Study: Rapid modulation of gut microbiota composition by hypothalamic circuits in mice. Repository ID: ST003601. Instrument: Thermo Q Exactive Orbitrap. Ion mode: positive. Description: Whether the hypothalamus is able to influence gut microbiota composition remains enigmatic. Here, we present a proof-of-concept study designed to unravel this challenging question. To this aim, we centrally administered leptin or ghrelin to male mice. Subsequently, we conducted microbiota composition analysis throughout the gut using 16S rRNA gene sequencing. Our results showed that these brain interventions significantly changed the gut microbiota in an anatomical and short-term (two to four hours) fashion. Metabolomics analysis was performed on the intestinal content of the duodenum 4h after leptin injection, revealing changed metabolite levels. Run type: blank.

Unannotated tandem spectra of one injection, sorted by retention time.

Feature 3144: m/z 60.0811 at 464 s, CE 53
peakList = [
    (60.0447,224),
    (60.0811,1000)
]

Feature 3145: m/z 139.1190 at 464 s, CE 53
peakList = [
    (54.9336,269),
    (71.9413,299),
    (74.9572,357),
    (92.1104,1000),
    (93.0450,644),
    (121.0395,608)
]

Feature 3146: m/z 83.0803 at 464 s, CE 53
peakList = [
    (52.7231,730),
    (53.2076,677),
    (53.4728,1000),
    (59.1468,803),
    (73.3317,822)
]

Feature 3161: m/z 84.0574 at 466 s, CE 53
peakList = [
    (53.0026,498),
    (56.0499,1000)
]

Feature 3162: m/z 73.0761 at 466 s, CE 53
peakList = [
    (56.0499,1000),
    (73.0761,392)
]

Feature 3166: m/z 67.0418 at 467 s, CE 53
peakList = [
    (56.0976,718),
    (60.3662,912),
    (61.8750,1000),
    (62.1683,785)
]

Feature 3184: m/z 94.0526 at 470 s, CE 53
peakList = [
    (52.0185,1000),
    (64.0648,735),
    (67.0418,652)
]

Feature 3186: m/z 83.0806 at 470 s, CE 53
peakList = [
    (60.6913,1000)
]

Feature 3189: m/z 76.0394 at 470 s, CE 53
peakList = [
    (58.0654,1000),
    (66.5202,358),
    (71.9345,316)
]

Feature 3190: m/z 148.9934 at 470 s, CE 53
peakList = [
    (54.7626,1000),
    (71.0405,750),
    (75.5211,774),
    (78.0580,868),
    (85.0302,837)
]

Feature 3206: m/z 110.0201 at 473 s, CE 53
peakList = [
    (69.0449,1000),
    (70.0641,203),
    (107.1467,223)
]

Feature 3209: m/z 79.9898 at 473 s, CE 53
peakList = [
    (51.7907,688),
    (52.0187,960),
    (53.4975,1000),
    (63.4102,895),
    (70.9635,902),
    (72.2033,939)
]
